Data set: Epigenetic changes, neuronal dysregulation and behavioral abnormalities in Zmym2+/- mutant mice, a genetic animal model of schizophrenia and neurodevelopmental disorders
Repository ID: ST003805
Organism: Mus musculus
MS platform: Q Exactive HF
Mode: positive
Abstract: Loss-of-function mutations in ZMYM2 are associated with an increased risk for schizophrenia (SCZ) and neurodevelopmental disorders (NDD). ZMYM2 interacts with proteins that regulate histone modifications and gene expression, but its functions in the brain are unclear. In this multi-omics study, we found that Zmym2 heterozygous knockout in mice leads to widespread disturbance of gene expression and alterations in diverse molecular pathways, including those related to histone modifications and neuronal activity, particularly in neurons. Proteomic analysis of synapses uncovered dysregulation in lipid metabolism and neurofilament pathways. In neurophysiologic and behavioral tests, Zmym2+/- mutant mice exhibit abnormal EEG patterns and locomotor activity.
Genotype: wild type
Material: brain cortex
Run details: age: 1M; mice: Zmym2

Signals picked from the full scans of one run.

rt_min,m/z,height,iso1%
10.74,132.102,2.6e5,-
10.75,231.116,5.6e5,-
10.76,146.165,1.4e6,-
10.76,118.087,1.0e6,-
10.76,241.130,5.7e5,12
10.76,84.960,3.7e5,-
10.76,158.027,4.6e5,-
10.76,148.061,3.1e5,-
10.77,125.987,1.5e6,-
10.77,118.087,1.1e6,-
10.77,161.129,9.8e5,-
10.77,124.087,8.9e5,-
10.77,142.027,3.4e5,-
10.78,493.650,7.8e5,75
10.78,74.097,1.0e6,-
10.79,125.987,1.4e6,-
10.79,167.013,8.6e5,-
10.79,494.319,2.7e5,-
10.80,100.076,2.1e6,-
10.80,118.087,1.1e6,-
10.80,114.066,5.1e5,-
10.80,104.071,3.0e5,-
10.81,158.027,4.6e5,-
10.82,146.165,2.4e6,-
10.82,84.960,3.4e5,-
10.83,167.013,8.0e5,-
10.83,233.150,3.2e5,-
10.84,124.087,8.4e5,-
10.84,158.027,4.4e5,-
10.84,74.097,9.9e5,-
10.85,118.087,9.5e5,-
10.86,247.167,1.4e6,-
10.86,148.061,2.9e5,-
10.86,118.065,2.4e5,-
10.87,125.987,1.3e6,-
10.87,74.097,1.0e6,-
10.87,114.067,5.8e5,-
10.87,118.087,1.1e6,-
10.87,167.013,8.3e5,-
10.87,132.077,7.8e5,-
10.87,233.150,6.0e5,-
10.87,255.145,4.7e5,-
10.89,167.013,8.4e5,-
10.89,247.167,1.5e6,-
10.89,74.097,1.1e6,-
10.89,124.087,9.1e5,-
10.89,114.067,5.7e5,-
10.89,148.061,2.9e5,-
10.90,100.076,2.0e6,-
10.90,125.987,1.4e6,-
10.90,196.170,9.1e5,-
10.91,260.197,3.0e6,13
10.91,74.097,1.0e6,-
10.91,161.129,2.8e5,-
10.91,158.027,4.6e5,-
10.92,100.076,2.1e6,-
10.92,216.086,4.7e5,-
10.93,100.076,2.0e6,-
10.93,84.960,3.7e5,-
10.93,100.076,1.9e6,-
10.93,167.013,8.4e5,-
10.94,100.076,1.9e6,-
10.94,104.071,2.6e5,-
10.96,74.097,1.0e6,-
10.96,118.065,2.5e5,-
10.97,124.087,8.4e5,-
10.97,125.987,1.4e6,-
10.97,247.167,1.4e6,-
10.97,118.087,1.0e6,-
11.00,118.087,9.7e5,-
11.00,124.087,7.9e5,-
11.01,247.167,1.4e6,-
11.01,74.097,1.1e6,-
11.01,132.077,5.9e5,-
11.01,114.067,4.7e5,-
11.01,148.060,2.7e5,-
11.01,508.326,7.2e5,-
11.01,129.139,3.1e5,-
11.02,100.076,1.7e6,-
11.04,100.076,2.0e6,-
11.04,167.013,7.7e5,-
11.04,508.660,5.0e5,53
11.04,216.085,4.4e5,-
11.04,158.027,4.4e5,-
11.04,124.087,8.4e5,-
11.04,132.077,5.7e5,-
11.04,104.071,2.6e5,-
11.05,125.987,1.3e6,-
11.06,167.013,7.9e5,-
11.06,114.066,4.6e5,-
11.07,129.139,3.1e5,-
11.07,216.085,4.5e5,-
11.09,100.076,2.1e6,-
11.09,247.167,1.2e6,-
11.09,118.087,9.8e5,-
11.09,167.013,7.3e5,-
11.09,132.077,5.8e5,-
11.09,74.096,1.0e6,-
11.09,124.087,8.1e5,-
11.11,100.076,1.9e6,-
11.11,118.065,2.5e5,-
11.11,125.987,1.3e6,-
11.11,246.181,2.5e6,13
11.12,158.027,4.8e5,-
11.13,114.066,4.9e5,-
11.13,123.595,3.0e5,-
11.14,74.097,1.0e6,-
11.14,167.013,7.4e5,-
11.15,118.065,2.4e5,-
11.16,118.087,1.0e6,-
11.16,205.155,5.0e5,10
11.16,84.960,3.2e5,-
11.17,158.027,4.8e5,-
11.17,124.087,7.9e5,-
11.18,74.097,1.1e6,-
11.18,196.170,9.3e5,-
11.18,114.067,5.3e5,-
11.19,198.185,1.6e6,-
11.19,125.987,1.3e6,-
11.19,247.167,1.2e6,-
11.19,118.087,1.0e6,-
11.19,167.013,7.6e5,-
11.19,84.960,3.2e5,-
11.19,104.071,2.8e5,-
11.20,100.076,1.9e6,6
11.21,132.077,5.7e5,-
11.21,231.116,5.4e5,-
11.21,129.139,3.8e5,-
11.23,132.077,4.7e5,-
11.23,129.139,3.2e5,-
11.24,100.076,2.0e6,-
11.24,74.097,9.5e5,-
11.24,147.169,6.6e5,-
11.24,167.013,7.2e5,-
11.25,124.087,7.7e5,-
11.25,158.027,4.8e5,-
11.26,125.987,1.2e6,-
11.26,247.167,1.2e6,-
11.26,118.087,9.9e5,-
11.26,114.067,4.7e5,-
11.26,129.139,4.0e5,-
11.26,148.060,2.4e5,-
11.26,523.001,6.2e5,83
11.26,231.116,5.1e5,-
11.27,242.642,3.7e5,-
11.28,84.960,3.2e5,-
11.28,147.169,6.7e5,-
11.29,125.987,1.1e6,-
11.29,114.066,5.3e5,-
11.30,100.076,2.0e6,-
11.30,74.096,1.1e6,-
11.30,125.987,1.3e6,-
11.32,167.013,7.6e5,-
11.32,118.086,1.0e6,-
11.32,196.170,9.2e5,-
11.32,158.027,4.4e5,-
11.32,243.144,2.4e5,-
11.33,129.139,4.7e5,-
11.33,247.166,1.2e6,-
11.33,242.642,9.3e5,-
11.33,124.087,8.3e5,-
11.33,104.071,2.5e5,-
11.34,100.076,2.0e6,-
11.34,198.185,1.6e6,-
11.34,216.085,5.0e5,-
11.34,132.077,4.9e5,-
11.35,118.065,2.6e5,-
11.35,142.027,2.4e5,-
11.35,167.013,7.1e5,-
11.36,114.066,4.3e5,-
11.36,196.170,9.3e5,-
11.36,132.077,4.5e5,-
11.36,129.139,4.4e5,-
11.37,198.185,1.6e6,-
11.38,114.066,4.3e5,-
11.38,84.960,3.1e5,-
11.39,147.169,6.6e5,-
11.39,124.087,7.5e5,-
11.39,125.987,1.2e6,-
11.40,100.076,1.9e6,-
11.40,104.071,2.5e5,-
11.41,100.076,2.0e6,-
11.42,129.139,4.4e5,-
11.43,100.076,2.0e6,-
11.43,124.087,7.4e5,-
11.43,167.013,7.3e5,-
11.45,114.066,5.1e5,-
11.45,129.139,4.3e5,-
11.45,104.071,2.5e5,-
11.46,74.096,1.1e6,-
11.46,100.076,2.0e6,-
11.46,104.071,2.5e5,-
11.47,74.097,1.0e6,-
11.48,124.087,7.4e5,-
11.48,129.103,4.1e5,-
11.49,100.076,1.9e6,-
11.49,125.987,1.1e6,-
11.49,189.160,8.2e5,-
11.49,158.027,5.0e5,-
11.50,132.077,3.7e5,-
